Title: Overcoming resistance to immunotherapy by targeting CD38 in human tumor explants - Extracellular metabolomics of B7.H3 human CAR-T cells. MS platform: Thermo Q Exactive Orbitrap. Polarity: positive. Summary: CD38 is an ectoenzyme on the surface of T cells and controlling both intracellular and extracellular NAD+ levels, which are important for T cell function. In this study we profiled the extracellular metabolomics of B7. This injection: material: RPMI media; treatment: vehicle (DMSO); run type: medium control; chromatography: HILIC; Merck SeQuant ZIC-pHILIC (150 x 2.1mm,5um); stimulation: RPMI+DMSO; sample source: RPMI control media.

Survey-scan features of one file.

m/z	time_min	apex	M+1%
247.092	10.48	4.6e5	-
258.061	10.48	4.5e5	-
423.104	10.48	3.7e5	-
318.130	10.48	3.6e5	-
292.114	10.48	3.4e5	-
275.087	10.50	2.2e6	14
152.048	10.50	7.2e5	-
155.082	10.52	1.8e6	-
74.024	10.52	6.4e5	-
147.084	10.52	3.6e5	-
231.098	10.54	1.8e6	9
282.145	10.54	4.7e5	-
228.062	10.54	4.2e5	-
503.024	10.54	3.9e5	-
172.108	10.54	3.6e5	-
261.120	10.54	3.5e5	-
278.987	10.56	2.5e6	-
241.041	10.56	1.6e6	-
284.995	10.56	9.8e5	-
525.020	10.56	3.6e5	-
280.984	10.56	3.5e5	-
120.011	10.58	1.6e6	-
232.140	10.58	9.0e5	-
481.056	10.58	8.0e5	-
304.027	10.58	6.8e5	-
152.991	10.58	3.7e5	-
235.093	10.60	3.0e6	9
151.984	10.60	2.0e6	-
245.023	10.60	6.4e5	-
153.999	10.60	6.0e5	-
177.999	10.60	5.9e5	-
371.058	10.60	4.7e5	-
224.004	10.60	3.6e5	-
285.021	10.61	8.7e5	-
195.026	10.61	7.0e5	-
257.125	10.61	5.7e5	-
251.042	10.61	5.3e5	-
127.050	10.61	3.8e5	-
248.042	10.61	3.7e5	-
296.098	10.63	2.3e6	10
